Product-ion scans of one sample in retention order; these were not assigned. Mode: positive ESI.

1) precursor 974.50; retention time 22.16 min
strong (>30%): 507.290 523.257 545.233 953.557 954.634 955.657 956.634 958.656 959.644 960.661 963.479 970.630 971.610
medium (5-30%): 529.267 959.568 962.614 964.475 964.632 965.498 969.538 969.638 972.609

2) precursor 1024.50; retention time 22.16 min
strong (>30%): 545.227 559.367 561.408 563.211 579.349 595.321 599.355 1002.669 1003.091 1003.701 1005.717 1009.571 1010.647 1011.529 1011.667 1012.558 1013.549 1016.583 1019.177 1020.642 1021.547 1021.731

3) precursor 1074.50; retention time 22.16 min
strong (>30%): 521.417 541.382 543.238 557.365 558.366 561.412 577.390 1052.637 1054.666 1055.745 1057.761 1058.679 1059.561 1059.716 1061.671 1062.649 1063.637 1065.485 1065.645 1067.680 1068.663 1069.601

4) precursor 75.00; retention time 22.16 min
strong (>30%): 59.050
medium (5-30%): 53.003 53.039 55.052 60.045 61.029 65.040 68.050 69.045 70.066 72.045 72.082
weak (<5%): 50.015 51.024 54.006 54.036 58.870 60.082 67.055

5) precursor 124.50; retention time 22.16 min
strong (>30%): 59.050 65.039 73.065 91.054 108.081 118.087 122.098
medium (5-30%): 55.054 58.068 60.046 72.082 77.039 79.055 93.061 106.067 107.074 109.011 114.091 115.056 120.078 121.028 121.085

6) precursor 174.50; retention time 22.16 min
strong (>30%): 158.155
medium (5-30%): 55.054 57.070 69.070 73.065 91.054 93.069 102.091 107.085 115.055 133.101 135.044 135.109 149.024 152.142 156.081 158.098 159.157 162.129 163.043 170.097 172.102

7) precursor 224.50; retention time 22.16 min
strong (>30%): 79.053 91.053 93.068 107.084 121.100 135.078 149.023 163.147 205.157
medium (5-30%): 67.053 81.069 95.084 105.067 131.085 133.099 145.098 149.094 187.146 189.161 206.159 207.171 220.181

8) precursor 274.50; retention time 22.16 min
strong (>30%): 149.023 270.281
medium (5-30%): 57.070 67.054 81.070 95.086 121.102 150.028 158.154 205.085 265.254 271.283
weak (<5%): 69.070 71.086 93.070 109.102 135.117 245.227 247.242 251.200 256.300 263.236

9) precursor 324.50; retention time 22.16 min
strong (>30%): 185.118 241.184 297.227 312.366 313.276 315.256 319.296
medium (5-30%): 81.071 95.086 121.103 133.101 139.114 147.082 239.238 279.231 295.225 297.278 304.299 307.259 313.225 313.370 314.277

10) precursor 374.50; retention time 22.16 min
strong (>30%): 81.070 95.085 106.087 109.102 121.101 135.115 149.023 247.243 265.254 319.300 336.327 337.319 339.291 354.337 355.075 357.299 363.306 369.303 370.332 372.349
medium (5-30%): 338.328 340.361

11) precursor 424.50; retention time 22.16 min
strong (>30%): 171.137 403.346 405.338 411.325
medium (5-30%): 133.095 149.024 172.140 195.123 385.307 387.322 389.338 391.342 393.316 401.334 406.332 407.327 412.327 413.336 417.338 419.315 420.325 421.335

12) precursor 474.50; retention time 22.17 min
strong (>30%): 205.158 223.168 411.325 429.338 431.352 447.348 448.349 449.362 457.363 465.369 469.327
medium (5-30%): 163.146 239.148 279.230 283.175 403.358 413.339 433.365 455.350 463.343 464.370 467.375

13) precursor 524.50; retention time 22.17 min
strong (>30%): 465.371 501.390 502.395 503.403 519.402 521.417
medium (5-30%): 391.355 419.317 447.360 466.375 467.386 475.378 483.381 485.397 504.408 505.325 507.336 515.371 517.384 518.388 520.406 522.421

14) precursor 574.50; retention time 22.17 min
strong (>30%): 521.422 550.630 553.390 555.358 557.363 558.369 559.380 561.411
medium (5-30%): 279.234 377.343 503.414 522.426 539.434 551.376 551.636 554.392 556.353 559.471 560.385 560.477 562.420 563.426

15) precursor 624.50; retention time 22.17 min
strong (>30%): 355.070 575.469 591.462 601.388 603.405 603.530 604.415 605.418 606.427 607.440 608.441 609.456 610.188 611.447 613.435 614.444 615.452 617.466 618.464 619.477 620.452 621.435

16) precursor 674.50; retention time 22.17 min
strong (>30%): 651.453 661.396 663.452 664.458
medium (5-30%): 184.073 307.261 381.148 495.263 551.324 607.388 608.390 650.445 652.458 655.456 659.390 662.397 665.441 666.461 667.381 669.409 671.406 672.525

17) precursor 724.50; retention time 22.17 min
strong (>30%): 184.072 307.261 701.556 702.556 703.566 715.432 721.503
medium (5-30%): 308.264 701.402 704.570 705.479 706.550 707.448 707.537 709.486 711.455 716.437 716.543 717.465 718.468 719.471 722.498

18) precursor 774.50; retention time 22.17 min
strong (>30%): 184.073 307.263 756.553 757.550 759.469 765.532
medium (5-30%): 308.265 754.532 755.548 758.558 760.471 760.573 761.475 761.568 762.491 766.537 767.538 768.533 769.558 770.526 771.518 772.582

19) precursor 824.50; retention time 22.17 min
strong (>30%): 184.073 803.493 804.503 806.570 807.573 820.527
medium (5-30%): 157.123 215.165 307.264 785.464 805.509 808.573 809.575 810.566 811.561 813.587 814.587 815.565 818.514 819.533 821.527 822.538

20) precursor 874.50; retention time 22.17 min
strong (>30%): 851.552 852.556 853.558 870.619 871.619
medium (5-30%): 307.264 599.502 603.533 850.561 854.565 855.572 856.596 857.550 858.580 859.551 860.531 863.576 866.578 867.582 872.623
weak (<5%): 627.532 869.534

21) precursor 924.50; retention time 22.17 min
strong (>30%): 901.521 902.522 910.600 914.638 915.628 916.640
medium (5-30%): 307.268 469.333 627.532 628.534 629.549 887.574 903.534 904.569 905.576 909.562 911.605 912.607 913.565 916.107 918.596 921.507

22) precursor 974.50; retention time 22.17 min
strong (>30%): 507.279 523.259 952.581 953.558 954.629 955.584 956.640 957.640 958.663 959.558 959.656 960.132 960.654 963.490 964.488 966.599 971.652
medium (5-30%): 545.247 951.547 951.628 961.470 963.624

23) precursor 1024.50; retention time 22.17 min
strong (>30%): 521.426 541.389 543.226 557.369 561.218 561.412 569.297 579.339 595.325 1003.604 1003.685 1004.175 1004.676 1005.646 1009.572 1012.592 1013.626 1014.586 1015.580 1017.598 1018.668 1020.404

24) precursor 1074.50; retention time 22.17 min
strong (>30%): 501.398 521.423 537.418 538.444 539.436 541.395 543.238 549.362 557.356 559.377 561.413 577.386 578.401 615.344 617.372 635.392 1054.716 1057.598 1062.690 1063.685 1067.655 1068.654

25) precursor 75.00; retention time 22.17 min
strong (>30%): 59.050
medium (5-30%): 51.022 53.003 53.038 60.045 61.039 69.045 70.066 72.081
weak (<5%): 50.015 52.032 55.055 56.051 57.053 58.031 58.066 58.883 60.083 61.028 65.042 73.059

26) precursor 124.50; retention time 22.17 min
strong (>30%): 59.049 65.039 73.065 106.064 108.080 118.087 122.096
medium (5-30%): 58.065 59.071 60.047 72.082 77.037 79.054 80.048 91.055 92.049 100.077 107.071 109.011 109.077 120.082 121.029

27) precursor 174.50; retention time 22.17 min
strong (>30%): 158.153
medium (5-30%): 57.070 73.065 79.053 89.060 91.054 93.059 102.091 107.077 132.081 135.103 149.024 152.142 158.095 159.157 161.103 163.043 163.128 164.143 170.095 171.101 172.104

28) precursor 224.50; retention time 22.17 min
strong (>30%): 67.053 79.054 81.068 91.054 93.068 107.084 121.099 135.079 149.022 149.094 163.146 187.146 205.157
medium (5-30%): 77.038 95.084 109.099 119.085 131.086 135.114 206.161 207.172 220.189

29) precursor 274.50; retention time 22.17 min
strong (>30%): 149.022 270.277
medium (5-30%): 57.069 67.053 81.068 95.084 150.026 158.154 205.085 251.199 256.297 271.280
weak (<5%): 71.084 107.081 109.100 121.026 121.099 135.116 201.044 245.226 263.234 265.251

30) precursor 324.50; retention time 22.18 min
strong (>30%): 185.117 297.224 297.273 312.361 313.272 315.241 319.290
medium (5-30%): 69.070 81.070 95.086 121.100 139.111 239.234 241.180 265.252 279.235 281.243 291.234 307.246 313.228 313.362 318.272

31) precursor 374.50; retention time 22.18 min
strong (>30%): 149.023 265.253 319.299 336.326 337.317 339.286 354.335 357.299 363.307 372.349
medium (5-30%): 83.084 95.087 106.086 109.101 135.116 301.288 311.295 347.288 355.337 364.297 368.313 371.308

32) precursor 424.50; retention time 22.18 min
strong (>30%): 171.136 387.324 403.354 405.342 411.326 419.317
medium (5-30%): 149.023 172.138 195.121 385.306 389.333 391.335 393.316 401.330 404.348 407.326 412.327 413.339 414.339 417.332 420.324 421.335

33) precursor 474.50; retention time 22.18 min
strong (>30%): 205.159 223.170 411.328 429.341 431.357 447.350 448.353 449.364 465.371 469.330
medium (5-30%): 163.147 224.172 239.150 279.232 283.178 403.357 413.343 433.367 457.366 463.352 464.376 467.374

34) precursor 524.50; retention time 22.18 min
strong (>30%): 465.371 501.392 502.397 503.405 521.418
medium (5-30%): 199.167 391.356 419.317 447.363 466.376 467.386 483.383 485.398 499.377 504.412 505.326 507.342 515.373 517.384 519.402 520.406 522.422

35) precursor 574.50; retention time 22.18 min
strong (>30%): 521.420 550.626 553.386 555.352 557.360 558.363 559.373 561.408 562.413
medium (5-30%): 279.232 377.342 503.411 517.389 519.405 522.425 539.432 551.371 551.630 554.393 559.465 560.380 563.422

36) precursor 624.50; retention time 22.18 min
strong (>30%): 355.069 573.440 575.465 601.390 603.405 603.533 605.416 606.420 607.445 608.449 609.458 610.186 613.445 614.431 615.444 616.442 617.461 618.455 619.473 620.448 621.417
medium (5-30%): 601.478

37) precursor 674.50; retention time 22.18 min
strong (>30%): 607.389 650.456 661.389 662.396 663.450 664.454 665.449
medium (5-30%): 184.073 307.262 381.149 495.263 551.325 608.397 651.458 652.452 655.413 657.448 660.432 667.388 669.422 671.415 672.513

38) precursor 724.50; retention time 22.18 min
strong (>30%): 184.075 307.268 701.561 702.560 715.444 721.510
medium (5-30%): 308.267 309.280 553.303 627.365 701.412 702.411 703.576 704.578 705.481 707.473 708.469 716.444 716.551 717.461 717.555 722.511

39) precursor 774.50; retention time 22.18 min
strong (>30%): 184.073 307.264 756.555 757.549 759.468 760.476 765.535
medium (5-30%): 308.270 754.522 758.227 758.569 760.571 761.484 761.561 762.491 766.540 767.543 768.536 769.551 770.533 771.524 772.564

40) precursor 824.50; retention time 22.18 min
strong (>30%): 184.073 803.495 804.501 806.571 807.578 820.529
medium (5-30%): 157.123 215.165 307.263 785.447 802.533 805.512 808.585 809.570 810.561 813.600 814.588 815.574 818.529 819.530 821.534 822.548

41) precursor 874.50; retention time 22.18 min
strong (>30%): 851.549 852.553 853.554 870.616 871.613
medium (5-30%): 307.263 599.504 603.534 604.539 854.553 855.573 856.572 857.516 859.537 866.598 867.593 869.539 872.608
weak (<5%): 860.541 862.594 863.559 872.086

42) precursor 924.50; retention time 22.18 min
strong (>30%): 627.535 901.522 902.522 903.520 909.544 910.599 914.638 915.619 916.643
medium (5-30%): 298.993 307.261 628.535 904.551 905.501 907.514 908.467 911.469 911.579 912.596 919.600 921.515 924.513

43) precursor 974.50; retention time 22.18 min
strong (>30%): 507.281 523.256 951.547 952.519 953.612 954.630 955.638 956.627 958.650 959.644 960.626 963.427 964.460 965.489 970.622 971.623 972.623
medium (5-30%): 525.267 545.257 953.452 962.686 963.483

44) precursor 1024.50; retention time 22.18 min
strong (>30%): 557.365 560.396 561.220 561.410 577.395 579.360 1001.540 1002.628 1002.686 1003.084 1004.168 1004.600 1007.672 1009.604 1012.578 1012.705 1013.585 1014.583 1017.643 1018.691 1019.519 1019.623

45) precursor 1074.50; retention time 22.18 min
strong (>30%): 543.235 557.363 561.414 577.382 1051.535 1056.659 1058.677 1062.678 1063.710 1067.663 1068.656 1069.644 1070.715
medium (5-30%): 575.362 595.321 597.330 1053.686 1057.640 1059.681 1060.600 1064.613 1072.645

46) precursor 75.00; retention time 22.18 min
strong (>30%): 59.050
medium (5-30%): 51.023 53.002 53.040 60.045 61.031 65.040 69.045 70.064
weak (<5%): 50.015 52.028 55.054 56.052 58.027 58.064 60.081 66.045 72.082 73.064

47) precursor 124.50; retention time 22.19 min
strong (>30%): 59.049 65.038 73.064 108.079 118.087 121.028 122.096
medium (5-30%): 55.053 58.064 60.045 72.081 77.039 79.054 91.053 92.048 93.058 106.066 107.071 109.009 114.091 120.083 121.088

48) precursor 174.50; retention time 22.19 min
strong (>30%): 158.152
medium (5-30%): 55.053 57.069 59.048 73.064 79.053 81.068 91.053 93.064 102.090 105.069 107.069 117.063 135.107 149.022 152.140 156.080 157.083 158.093 159.155 163.034 170.096

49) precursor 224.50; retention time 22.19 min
strong (>30%): 79.054 93.069 107.086 121.100 149.023 149.096 163.148 205.159
medium (5-30%): 67.054 81.069 91.055 95.085 119.088 131.086 135.080 135.115 145.100 159.062 187.149 207.174 217.110 220.180

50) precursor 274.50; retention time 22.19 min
strong (>30%): 149.024 270.281
medium (5-30%): 57.071 67.054 81.070 95.086 150.027 158.155 205.086 256.300 263.238 271.285
weak (<5%): 69.071 71.086 93.070 109.102 121.028 121.102 123.118 135.117 251.202 265.251

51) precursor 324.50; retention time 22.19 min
strong (>30%): 185.117 241.181 297.224 297.275 312.360 313.270 315.250 319.289
medium (5-30%): 69.069 81.069 83.084 95.084 121.100 133.098 139.113 147.078 239.233 270.277 281.251 295.232 313.367 314.276

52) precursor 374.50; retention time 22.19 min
strong (>30%): 81.069 95.084 121.100 135.115 149.021 247.240 265.252 319.297 336.325 337.315 339.288 354.336 357.299 363.303 372.345
medium (5-30%): 83.085 133.100 340.356 358.300 361.286 367.264 370.325

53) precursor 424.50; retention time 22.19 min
strong (>30%): 171.138 387.326 389.341 403.355 405.337 411.327 413.342 419.319
medium (5-30%): 149.023 369.303 385.310 391.333 393.319 401.342 404.348 406.342 407.326 412.332 415.342 417.337 420.326 421.336

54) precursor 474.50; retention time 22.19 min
strong (>30%): 205.159 223.169 403.358 411.328 429.339 431.354 447.349 448.352 449.362 457.368 464.374 465.373 469.333
medium (5-30%): 163.149 239.151 283.177 413.342 421.366 433.364 439.358 467.379 470.333

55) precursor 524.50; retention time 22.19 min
strong (>30%): 465.374 501.393 502.397 503.406 521.419
medium (5-30%): 199.168 281.248 391.356 419.320 447.363 466.377 467.387 475.382 483.386 485.399 504.414 505.327 507.337 517.383 519.404 520.407 522.422

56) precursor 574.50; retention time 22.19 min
strong (>30%): 521.420 550.626 553.385 555.354 557.360 558.361 559.374 561.409 562.413
medium (5-30%): 279.231 377.341 503.410 522.425 539.431 551.373 551.632 554.389 556.349 559.466 560.381 560.473 563.422

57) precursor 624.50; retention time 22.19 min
strong (>30%): 355.068 575.462 601.386 601.461 603.400 603.531 604.408 605.417 606.427 607.438 608.446 609.455 610.182 611.430 613.431 615.446 616.445 617.454 618.457 619.474 620.451 621.413

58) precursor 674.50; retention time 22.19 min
strong (>30%): 307.263 650.459 651.449 661.388 663.450 664.452 665.444
medium (5-30%): 184.072 381.145 495.264 551.325 607.384 608.390 652.457 653.429 655.421 657.423 662.392 666.441 669.391 671.416 672.518

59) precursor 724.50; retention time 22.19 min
strong (>30%): 184.073 307.264 701.558 703.570 715.440 721.504
medium (5-30%): 185.075 308.266 701.415 702.411 702.556 703.417 704.576 705.452 706.532 708.499 716.442 716.541 717.447 717.549 719.482 722.509

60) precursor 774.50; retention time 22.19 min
strong (>30%): 184.072 307.264 756.555 757.555 759.464 760.469 765.532 770.529
medium (5-30%): 308.264 751.541 755.544 758.552 760.576 761.472 761.567 763.509 766.533 766.701 767.535 768.533 769.547 772.567

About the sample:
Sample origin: Homo sapiens
Instrument: TripleTOF 5600+
Clinical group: NASH with hepatocellular carcinoma
Material: serum
Method: SWATH positive mode
Dataset: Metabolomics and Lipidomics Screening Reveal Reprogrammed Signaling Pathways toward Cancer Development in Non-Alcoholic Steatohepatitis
